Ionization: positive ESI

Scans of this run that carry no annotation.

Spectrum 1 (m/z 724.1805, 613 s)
>50%:
685.4379; 720.8256; 721.1570; 721.4899
15-50%:
117.0904; 175.1343; 233.1693; 244.1701; 301.1996; 380.2477; 389.2577; 409.2709; 417.2702; 429.2849; 438.2842; 447.2850; 496.3339; 505.3299; 554.3721; 679.4529; 721.3196; 721.8361; 721.9662; 722.1812; 722.5076; 724.1836
<15%:
448.2961

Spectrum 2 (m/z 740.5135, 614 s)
>50%:
740.5072
<15%:
115.0745; 117.0924; 175.1318; 186.1285; 233.1810; 243.1564; 282.1906; 313.1929; 339.8970; 363.9120; 380.2491; 431.7768; 438.2888; 489.3204; 496.3488; 496.8368; 526.3456; 622.4094; 679.4673; 735.1808; 736.9954; 737.2371; 737.4946; 738.5178; 738.8575

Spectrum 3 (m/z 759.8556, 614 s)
>50%:
759.8515
15-50%:
740.1804; 740.4999; 755.8551; 756.1882; 756.5363; 758.2024
<15%:
117.0927; 233.1729; 305.1949; 313.2209; 436.3022; 467.8149; 555.3852; 706.4856; 721.8195; 725.4902; 740.8301; 741.1758; 755.5418; 756.3825; 756.8512; 757.0472; 757.5323; 757.8429

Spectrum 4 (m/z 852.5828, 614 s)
>50%:
852.5760
15-50%:
848.5981; 849.1142; 850.5787
<15%:
157.1208; 173.0802; 173.1289; 175.1352; 233.1739; 270.0055; 293.1896; 301.2017; 331.2166; 365.8727; 408.7766; 605.4075; 725.4978; 740.5609; 740.8411; 798.1978; 804.2466; 822.3860; 833.2316; 833.5781; 837.7757; 841.7054; 848.2538; 848.4984; 850.1196

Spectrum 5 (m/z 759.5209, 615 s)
>50%:
755.5212; 755.8522; 759.5119
15-50%:
740.1697; 755.1749; 756.1808; 756.5282
<15%:
118.0892; 184.1112; 264.1839; 545.3816; 606.4033; 607.4056; 619.3996; 679.4745; 697.4028; 706.1411; 706.4660; 713.2189; 726.1537; 736.5140; 740.5063; 740.8429; 740.9077; 756.0445; 756.2562; 756.8583; 757.8612

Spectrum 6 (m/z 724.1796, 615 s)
>50%:
496.3217; 679.4528; 685.4233; 720.8131; 721.4787; 724.1774
15-50%:
99.0774; 175.1314; 186.1315; 215.1499; 389.2480; 438.2911; 505.3320; 611.9254; 621.4174; 663.4671; 718.1812; 721.1689; 721.2269; 721.9688

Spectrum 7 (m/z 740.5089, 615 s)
>50%:
740.5060
<15%:
81.0342; 157.1264; 206.1455; 215.1438; 233.1726; 256.8328; 318.1861; 320.8845; 403.2579; 409.7658; 460.3175; 489.3196; 663.4365; 666.4470; 723.7078; 725.4966; 736.4980; 737.5029; 738.0198; 738.5092; 738.8546

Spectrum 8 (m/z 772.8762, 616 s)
>50%:
117.0910; 769.1562; 769.5121; 769.8564; 770.1991; 772.8741
15-50%:
233.1762; 244.1619; 312.1620; 317.7190; 322.7214; 374.2596; 375.2444; 429.2815; 466.7972; 496.3295; 505.3378; 547.3832; 726.1597; 728.9801; 736.1624; 736.4944; 754.8365; 769.9465; 770.5244; 770.8348

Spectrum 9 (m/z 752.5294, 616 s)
>50%:
726.1660; 726.4894; 749.4993; 749.8494; 750.1718
15-50%:
108.0856; 117.0908; 169.0532; 175.1320; 208.0713; 209.1571; 267.8456; 395.2633; 408.2544; 487.3051; 495.3132; 495.3661; 544.3447; 576.3851; 591.0729; 651.4213; 655.9184; 679.4577; 706.9717; 714.4590; 725.4883; 725.8362; 748.4977; 748.8328; 749.1581; 749.7698; 750.0391; 750.4960; 750.8375

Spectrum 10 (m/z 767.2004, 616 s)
>50%:
117.0899; 725.8375; 764.5167; 765.5056
15-50%:
101.0992; 186.1227; 215.1450; 267.1755; 283.1956; 301.1992; 313.2019; 325.2194; 328.2048; 431.3041; 489.3229; 496.8401; 547.3665; 548.3629; 706.4805; 725.7383; 726.1651; 727.5347; 740.5059; 740.8524; 741.1650; 741.5066; 745.1622; 761.1378; 763.4219; 763.5468; 764.1641; 764.4410; 764.7554; 764.8450; 765.1768; 765.4402

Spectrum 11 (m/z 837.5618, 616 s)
>50%:
833.2346; 833.5528; 833.9010; 834.5969; 835.5947
15-50%:
173.0769; 215.1429; 237.0758; 292.1653; 349.2211; 427.2736; 445.2847; 527.3344; 545.3602; 640.4362; 666.5062; 725.7883; 740.2205; 741.5162; 774.2102; 783.5566; 788.8762; 789.1826; 795.4934; 797.0547; 808.2408; 814.5723; 818.2095; 818.5548; 826.4875; 834.0666; 834.2199; 835.2065

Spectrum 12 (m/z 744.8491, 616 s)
>50%:
740.8405; 741.1743; 741.5077
15-50%:
740.5076; 741.8506; 744.8392
<15%:
99.0851; 132.9872; 228.1451; 305.2031; 539.3784; 597.3838; 680.4857; 703.7068; 706.5223; 725.5032; 725.8177; 726.1667; 726.4998; 737.5182; 739.0579; 739.2776; 741.2548; 742.1729; 743.0084; 743.1849

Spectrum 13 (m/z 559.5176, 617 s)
>50%:
559.5232
<15%:
123.0422; 132.9937; 189.0126; 190.9278; 196.9756; 198.1265; 199.0945; 203.0912; 255.0845; 260.1012; 283.8930; 284.2278; 293.0316; 348.9855; 373.0070; 374.2367; 387.1770; 391.0349; 399.3054; 400.7834; 457.3285; 489.0174; 526.3694; 557.2181; 557.4546

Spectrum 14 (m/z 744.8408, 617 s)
>50%:
740.8374; 741.1759
15-50%:
741.5096; 744.8397
<15%:
90.0518; 247.1582; 408.2558; 433.2798; 447.2872; 473.0912; 530.3897; 589.4011; 725.4897; 725.7866; 725.8315; 726.1620; 726.4998; 729.2385; 730.4955; 740.5019; 741.4229; 741.7479; 741.8400; 742.1829; 742.5262; 742.8386; 742.8872; 743.2485

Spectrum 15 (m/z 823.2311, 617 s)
>50%:
823.2217
15-50%:
803.8801; 818.8852; 819.2330; 819.5451; 820.5519
<15%:
101.0944; 467.3062; 474.3163; 604.4175; 687.3149; 721.4658; 726.5235; 739.5156; 764.1857; 764.8887; 768.8784; 769.5377; 769.8506; 776.9620; 789.5701; 807.1398; 819.6025; 819.7082; 819.8999; 820.9221; 821.2512; 821.5749

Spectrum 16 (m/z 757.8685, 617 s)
>50%:
754.8483; 755.1827; 755.5154; 755.8531
15-50%:
740.1727; 756.1840
<15%:
109.0849; 175.1372; 235.1596; 262.1981; 467.3020; 505.3373; 611.0691; 672.7801; 710.4893; 725.8530; 740.8549; 754.9304; 755.0450; 755.3344; 755.9679; 756.0539; 756.3573

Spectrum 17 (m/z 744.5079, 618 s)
>50%:
740.5084; 740.8375; 741.1793
15-50%:
725.8265; 741.5073; 744.5047
<15%:
233.1802; 247.1521; 322.2317; 466.2939; 467.8110; 491.3054; 570.3799; 612.4122; 725.4880; 726.1550; 726.4959; 738.5175; 739.3687; 740.1721; 740.9904; 741.2485; 741.3524; 742.1799; 742.2552

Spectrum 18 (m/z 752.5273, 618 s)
>50%:
726.5065; 749.8492; 750.4996
15-50%:
117.0896; 247.8324; 255.1567; 271.9222; 339.8951; 389.2604; 409.2628; 431.2744; 447.3065; 467.3091; 467.8081; 505.3623; 506.3505; 583.9016; 585.4484; 682.9427; 708.8446; 725.4813; 726.1544; 748.5014; 749.5140; 750.1766; 750.8561

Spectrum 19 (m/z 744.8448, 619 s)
>50%:
740.8403; 741.1725; 744.8403
15-50%:
725.4907; 726.5037; 740.5028; 741.5107
<15%:
87.0465; 99.0780; 161.1187; 302.2068; 343.9032; 661.0291; 685.4371; 700.3754; 726.1627; 738.8925; 741.0396; 741.7039; 741.8397; 742.1782; 742.5003; 742.7066; 742.9902; 743.2395

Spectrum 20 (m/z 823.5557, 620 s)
>50%:
823.5558
15-50%:
390.2527; 725.4966; 803.8831; 819.5587; 819.9145; 820.5714; 821.2310
<15%:
208.1373; 247.8246; 249.1778; 365.7366; 409.2701; 468.8233; 473.9887; 511.9948; 534.7712; 590.6939; 739.5135; 744.7617; 770.0347; 770.2151; 782.2822; 804.2358; 819.0912; 819.2772; 820.2324; 821.0853; 821.5662; 821.8967; 821.9780

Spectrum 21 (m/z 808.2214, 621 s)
>50%:
804.2167; 804.5463; 804.8880
15-50%:
803.8851; 805.5746; 806.5787
<15%:
157.1229; 188.1393; 329.2038; 364.2395; 438.2882; 503.3245; 505.3533; 630.9505; 645.4233; 656.9344; 670.7951; 730.8297; 758.2344; 761.1251; 764.5159; 779.5775; 787.8245; 805.2386; 805.2986

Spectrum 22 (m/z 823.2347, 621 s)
>50%:
823.2266
15-50%:
819.2301
<15%:
133.0855; 264.1405; 336.7222; 416.2686; 496.3347; 598.3853; 610.0690; 679.4536; 700.4610; 725.8693; 741.4973; 774.5528; 777.1181; 782.0931; 803.5406; 804.2151; 804.5569; 818.8954; 819.0621; 819.2799; 819.5547; 820.0838; 820.2239; 820.5605; 821.2473; 821.5916

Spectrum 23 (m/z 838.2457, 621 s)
>50%:
838.2332
15-50%:
836.0814
<15%:
173.0821; 241.8302; 351.2211; 519.3441; 525.8499; 686.4333; 688.8111; 699.4811; 725.1603; 725.4983; 725.8312; 726.0638; 745.1997; 774.5367; 781.9841; 797.1458; 816.0415; 817.9080; 822.8719; 832.0134; 834.0739; 834.5513; 834.8340; 835.2295; 835.6737; 836.2543

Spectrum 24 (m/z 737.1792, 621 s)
>50%:
734.8370; 735.1627; 735.4973
15-50%:
99.0793; 351.2208; 373.2367; 467.8140; 496.3349; 524.8472; 733.5249; 734.0227; 734.5208
<15%:
175.0811; 317.2002; 321.9618; 323.2647; 380.2458; 458.7872; 503.3301; 554.3719; 610.4028; 652.0904; 692.9628; 693.2095

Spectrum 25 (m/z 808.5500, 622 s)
>50%:
808.5522
15-50%:
804.2144; 804.5429; 804.8781; 805.5556; 806.5687
<15%:
117.0914; 152.1265; 217.0987; 298.2037; 562.3722; 699.2170; 725.4752; 725.8187; 726.1609; 726.4943; 738.1366; 750.1870; 754.8491; 759.5225; 774.8618; 785.1281; 788.8702; 789.2182; 789.5463; 805.0841; 805.2350; 805.6252; 806.0628; 806.8826

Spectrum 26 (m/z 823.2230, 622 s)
>50%:
823.2292
<15%:
83.0868; 159.1401; 336.8770; 383.9577; 411.3101; 415.9615; 467.3080; 532.3896; 587.4359; 669.4145; 679.4606; 757.2680; 771.2116; 775.2111; 803.5440; 807.2152; 818.8803; 819.0762; 819.2261; 819.5583; 819.5985; 819.7767; 820.0831; 820.2881; 820.5898; 821.2402; 821.5596

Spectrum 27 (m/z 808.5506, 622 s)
>50%:
808.5546
15-50%:
804.5512; 804.8862; 806.5739
<15%:
99.0824; 228.1323; 291.2259; 304.2255; 305.8738; 340.7405; 359.2217; 493.3569; 512.6726; 749.5051; 759.5157; 759.8680; 763.3035; 774.5334; 779.5983; 788.8663; 788.9199; 789.2126; 789.5384; 804.2213; 804.8074; 805.0677; 805.2233; 805.5790; 806.0623; 806.4449; 806.9072

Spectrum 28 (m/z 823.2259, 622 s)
>50%:
823.2230
15-50%:
819.2228; 819.5494; 820.0652
<15%:
206.1395; 217.0972; 291.2209; 298.8763; 326.2101; 373.9215; 409.7938; 504.3319; 669.9703; 714.6625; 740.1671; 745.1664; 746.1814; 764.3234; 770.5380; 774.5485; 775.5533; 782.5369; 796.5452; 801.8184; 811.9074; 815.8284; 818.9117; 819.0417; 820.1813; 821.2395

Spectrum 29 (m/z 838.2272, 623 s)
>50%:
838.2368
15-50%:
267.8445; 357.2272; 725.5107; 774.5021; 793.5499; 796.5463; 834.2175; 834.5400; 835.6189; 835.9199; 836.2461; 836.5914
<15%:
369.2585; 389.7602; 438.8663; 461.2039; 766.1091; 774.8508; 784.2165; 788.8685; 797.0295; 806.2826; 830.5933; 834.1098; 834.5865; 835.0894; 836.1044

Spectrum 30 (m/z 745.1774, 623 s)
>50%:
745.1772
15-50%:
725.8270; 741.1809
<15%:
115.0790; 117.0900; 166.1173; 438.2884; 525.8445; 720.1361; 725.4943; 726.1722; 728.5953; 740.8256; 741.0583; 741.5120; 741.6125; 741.8540; 742.5001; 742.8555; 743.0070; 743.1897; 743.2509; 743.5004

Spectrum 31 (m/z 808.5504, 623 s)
>50%:
808.5517
15-50%:
804.5497; 804.8799
<15%:
159.1376; 184.8875; 233.1598; 247.8138; 299.1355; 447.3080; 463.2959; 485.0297; 524.3438; 725.8212; 745.1632; 745.5236; 750.1780; 758.0510; 759.5254; 759.8018; 759.8513; 783.0412; 789.8695; 796.8029; 798.7996; 801.7338; 804.6349; 805.2115; 805.2728; 805.3745; 805.5615; 806.0712; 806.2541; 806.5698

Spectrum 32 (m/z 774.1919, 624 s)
>50%:
774.1920
<15%:
195.8081; 214.1350; 233.1758; 243.1534; 244.1693; 380.7498; 389.2536; 447.3112; 473.9783; 477.3011; 576.3864; 623.4224; 641.4534; 657.6635; 707.4524; 726.8479; 729.8163; 769.3493; 771.5289; 771.6094; 772.5344

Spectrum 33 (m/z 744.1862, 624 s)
>50%:
740.5076; 740.8395
15-50%:
725.4952; 725.8421; 740.1758; 741.1766
<15%:
115.0740; 329.8849; 387.2360; 429.2768; 467.3135; 525.8553; 563.3661; 564.3887; 699.9177; 725.9613; 726.1521; 737.5059; 737.6624; 740.3714; 740.7459; 741.8506; 742.5231

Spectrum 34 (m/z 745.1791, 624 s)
>50%:
745.1791
15-50%:
725.8301
<15%:
99.0794; 117.0930; 157.1220; 233.1785; 389.2490; 406.9933; 447.2934; 467.2946; 563.3742; 711.6405; 725.4975; 726.1706; 726.5026; 735.9643; 737.4879; 740.8442; 741.1771; 741.4979; 742.9995; 743.1821; 743.2536; 743.5172

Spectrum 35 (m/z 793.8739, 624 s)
>50%:
789.8751; 793.8809
15-50%:
271.8503; 627.4117; 726.1694; 744.8334; 774.5239; 775.5380; 789.5389; 790.0350; 790.2048; 790.5410; 791.0552; 791.5693
<15%:
158.0956; 206.1424; 455.3015; 496.3254; 740.1804; 745.1603; 768.8512; 774.1870; 783.8789; 788.3394; 788.7086; 791.2836; 791.8427; 792.3434

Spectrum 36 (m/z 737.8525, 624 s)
>50%:
735.4990
15-50%:
117.0908; 175.1316; 215.1535; 227.8121; 233.1735; 273.1863; 286.8539; 389.2519; 438.2895; 447.2848; 466.2821; 466.3373; 467.3063; 503.3178; 525.3607; 553.3701; 563.3759; 641.9465; 679.4622; 707.5978; 721.0051; 726.2357; 733.5085; 734.0257; 734.8372; 735.1561; 735.3049; 735.8345; 736.1748
<15%:
437.2719; 711.5012

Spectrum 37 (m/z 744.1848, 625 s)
>50%:
740.5041; 740.8382; 744.1738
15-50%:
725.4909; 726.4996; 740.1801; 741.1753; 741.5010
<15%:
81.0310; 130.0974; 186.1252; 332.0161; 448.2982; 505.4016; 507.5282; 524.3475; 554.3681; 554.8799; 562.3680; 642.4366; 656.5624; 725.8249; 726.8340; 735.4575; 740.2469; 740.6121; 742.5054

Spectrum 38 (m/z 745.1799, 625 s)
>50%:
745.1790
<15%:
81.0302; 108.0875; 175.1336; 233.1708; 267.8446; 371.2481; 389.2259; 438.2815; 468.3128; 583.4048; 621.4184; 663.4086; 679.4438; 697.6916; 725.4878; 726.1719; 726.4951; 740.8482; 741.1752; 741.5181; 741.8378; 742.5450; 742.7303; 742.8504; 743.0049; 743.1834; 743.2684; 743.5192

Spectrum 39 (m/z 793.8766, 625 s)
>50%:
793.8785
15-50%:
789.5453; 789.8738; 792.2233
<15%:
293.2089; 325.2237; 438.3170; 499.3198; 547.3739; 575.7331; 612.8801; 623.3121; 678.8481; 712.0300; 743.8152; 751.7523; 774.2176; 774.5184; 775.1945; 789.8007; 790.0517; 790.2026; 790.2629; 790.4889; 790.5383; 790.6689

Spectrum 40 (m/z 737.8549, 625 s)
>50%:
734.8324; 735.4971; 735.8348
15-50%:
186.1239; 197.1100; 235.1571; 248.1585; 300.9977; 332.0232; 428.2706; 438.8074; 466.3090; 467.3027; 487.3255; 505.3380; 554.8666; 583.3936; 612.4229; 661.4590; 702.5235; 722.0434; 734.7245; 735.1544; 735.2145; 735.3198; 736.1845
